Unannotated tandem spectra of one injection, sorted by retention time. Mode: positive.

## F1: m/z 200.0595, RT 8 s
98.9713;1.00|139.9939;0.16|158.9895;0.11|54.9856;0.09|159.0255;0.07
71.9502;0.06|116.9777;0.03|56.9640;0.03

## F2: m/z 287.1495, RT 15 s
113.0546;1.00|270.2042;0.64|252.1927;0.58|270.2667;0.37|272.0827;0.27
184.1622;0.26|270.2341;0.25|116.9613;0.23|106.9611;0.21|59.0591;0.19
244.0893;0.19|270.1665;0.14|138.9984;0.13|128.9461;0.10|100.1051;0.10
133.0931;0.07|122.9863;0.07|227.0475;0.03

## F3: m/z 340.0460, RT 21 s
179.0315;1.00|177.0343;0.35|181.0281;0.33|71.0347;0.12|88.0598;0.12
287.0305;0.09|73.0312;0.07|90.0572;0.06|234.0294;0.04|232.0302;0.03
285.0330;0.03|105.0857;0.02

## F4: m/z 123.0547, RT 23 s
80.0468;1.00|78.0312;0.43|53.0385;0.19|106.0233;0.07|51.0239;0.06
96.0414;0.06|52.0180;0.03|50.0165;0.03

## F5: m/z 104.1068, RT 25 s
104.1089;1.00|60.0835;0.62|58.0676;0.51|59.0755;0.05|56.0513;0.01

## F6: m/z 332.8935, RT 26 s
136.9400;1.00|234.9171;0.64|332.8943;0.15

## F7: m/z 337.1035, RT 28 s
337.1049;1.00|138.9387;0.90|236.9117;0.43|178.8742;0.37|176.8731;0.35
238.9082;0.28|254.9722;0.27|140.9371;0.26|292.8800;0.21|172.9076;0.18
238.9235;0.13|136.9733;0.11|136.9380;0.09|96.9271;0.08|94.9311;0.07
254.8928;0.07|194.8914;0.06|194.9070;0.06

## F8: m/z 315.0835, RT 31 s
315.0841;1.00|232.9933;0.89|254.9741;0.56|159.0024;0.18|86.0982;0.12
254.8932;0.09|59.0623;0.09|219.0944;0.06|91.0567;0.02

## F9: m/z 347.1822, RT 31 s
120.9663;1.00|287.0755;0.85|347.1850;0.47|136.9421;0.05|138.9400;0.04

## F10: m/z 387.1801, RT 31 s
387.1767;1.00|105.0705;0.74|160.9028;0.23|138.9344;0.21|305.0511;0.21
327.0328;0.12|121.0647;0.07|121.0702;0.05|119.0585;0.05|327.1057;0.04
325.0407;0.04|289.1177;0.04|103.0514;0.04|266.8024;0.04|93.0676;0.04
77.0428;0.03|136.9423;0.03|207.0257;0.02

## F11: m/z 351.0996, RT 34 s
351.1013;1.00|272.8224;0.05|136.9367;0.04|112.8960;0.03|186.9926;0.03
298.2188;0.02|269.0012;0.02|104.9937;0.01

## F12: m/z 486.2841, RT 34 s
486.2835;1.00|100.1119;0.25|387.1801;0.12|83.0875;0.03|121.0681;0.01
105.0682;0.01|371.2201;0.01|133.0839;0.01|119.0849;0.01|267.1237;0.01

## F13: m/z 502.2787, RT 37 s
502.2795;1.00|88.0772;0.25|415.2121;0.19|119.0852;0.11|135.0802;0.02
281.1356;0.02|500.6685;0.01|70.0675;0.01

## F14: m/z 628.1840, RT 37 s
611.1559;1.00|628.1828;0.30|555.0944;0.22|437.1953;0.07|499.0239;0.05
423.0053;0.04|214.1399;0.03|454.1619;0.02

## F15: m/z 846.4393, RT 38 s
415.2110;1.00|432.2373;0.45|846.4385;0.18|119.0861;0.11|281.1380;0.06
135.0803;0.03

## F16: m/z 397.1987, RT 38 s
119.0856;1.00|149.0224;0.20|337.1845;0.17|256.9780;0.16|336.9776;0.13
150.0292;0.13|254.9672;0.09|223.0727;0.07|380.2148;0.07|380.2409;0.07
101.0593;0.05|133.0654;0.04

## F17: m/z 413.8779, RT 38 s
267.1266;1.00|397.0662;0.95|100.1155;0.48|353.9414;0.36|285.1338;0.24
120.0805;0.21|100.1258;0.14|119.0897;0.10|87.0531;0.09|267.1525;0.08
88.0759;0.04

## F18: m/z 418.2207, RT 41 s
418.2226;1.00|119.0856;0.66|120.0893;0.56|121.0939;0.34|135.0802;0.18
383.2814;0.14|383.2115;0.13|401.2212;0.06|281.1373;0.05|117.0640;0.04
358.2081;0.04|136.0879;0.04|284.1614;0.03|91.0573;0.03|136.0772;0.02
107.0888;0.02|401.2862;0.02

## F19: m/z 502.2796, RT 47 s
502.2807;1.00|88.0777;0.27|415.2122;0.25|119.0866;0.12|135.0822;0.03
281.1397;0.03|70.0675;0.01|295.1180;0.01|500.6737;0.01

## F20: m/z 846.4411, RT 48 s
415.2130;1.00|432.2391;0.31|846.4403;0.12|119.0867;0.10|281.1395;0.05
135.0817;0.02

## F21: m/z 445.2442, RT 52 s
445.2446;1.00|59.0629;0.24|195.0313;0.04|400.2138;0.02|220.9729;0.02
312.9181;0.01|202.9661;0.01|195.0455;0.01

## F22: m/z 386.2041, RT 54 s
369.1830;1.00|313.1187;0.90|386.2086;0.13|257.0585;0.12|83.0491;0.07
175.0149;0.05|227.0501;0.03|351.2479;0.03|100.1117;0.02|369.1214;0.02

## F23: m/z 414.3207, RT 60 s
414.3231;1.00|263.1292;0.92|397.2022;0.80|119.0863;0.31|85.0298;0.08
135.0809;0.08|129.0565;0.05|69.0350;0.03|83.0506;0.03|107.0873;0.02
211.2072;0.02

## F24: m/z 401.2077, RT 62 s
59.0628;1.00|383.3081;0.14|296.9586;0.12|265.2639;0.07|265.2799;0.07
349.2573;0.07|341.1011;0.07|185.1235;0.06|384.2555;0.06|88.0770;0.06
264.2652;0.06|289.0695;0.06|383.2974;0.04|252.2608;0.04|253.2831;0.03
266.2189;0.03|255.1677;0.03|119.0836;0.02

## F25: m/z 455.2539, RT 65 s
455.2540;1.00|59.0632;0.55|283.2834;0.07|314.2564;0.01|283.3106;0.01

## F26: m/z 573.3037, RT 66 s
313.2735;1.00|513.2051;0.58|556.4037;0.38|178.1177;0.34|537.2867;0.26
555.2782;0.23|195.0335;0.22|415.2589;0.19|177.1137;0.17|279.1931;0.16
133.0843;0.15|556.4193;0.08|555.2922;0.08|453.1910;0.07

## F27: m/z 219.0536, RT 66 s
98.9749;1.00|158.9976;0.33|159.0350;0.31|189.1264;0.11|54.9873;0.07
203.1487;0.05|219.0542;0.04|71.9528;0.04|117.0702;0.03|177.0060;0.03
91.0593;0.02|121.1013;0.02

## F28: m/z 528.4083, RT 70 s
339.2913;1.00|528.4070;0.38|511.3078;0.12|511.3751;0.11|387.2681;0.11
475.2800;0.08|493.2937;0.08|229.2219;0.06|385.2654;0.05|133.0847;0.05
387.2910;0.04|371.2261;0.04|89.0603;0.04|185.1908;0.04|511.4013;0.04
511.2879;0.03|371.2642;0.03|341.2883;0.03

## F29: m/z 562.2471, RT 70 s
562.2556;1.00|457.2051;0.33|475.2135;0.31|267.1757;0.14|532.2235;0.10
223.9715;0.10|482.4036;0.08|457.2271;0.02|482.3782;0.01|482.4232;0.01
211.1120;0.01|321.2138;0.01|136.9314;0.01|465.3744;0.01|465.3958;0.01

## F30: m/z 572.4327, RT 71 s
572.4374;1.00|555.4105;0.27|387.2838;0.08|511.1683;0.07|133.0860;0.06
177.1145;0.04|184.0731;0.03|555.4485;0.03|273.2425;0.03|415.2468;0.03
490.2781;0.02|467.2610;0.02|373.2343;0.02|185.0756;0.02|176.0753;0.01
279.1580;0.01|185.1898;0.01|161.1172;0.01

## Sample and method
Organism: Mus musculus
This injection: strain: BKS (C57BLKS/J); method: QTOF positive mode; time: 36 weeks of age; material: sciatic nerve; genotype: db/+ heterozygote; treatment: high-fat diet (54% kcal lard)
Dataset: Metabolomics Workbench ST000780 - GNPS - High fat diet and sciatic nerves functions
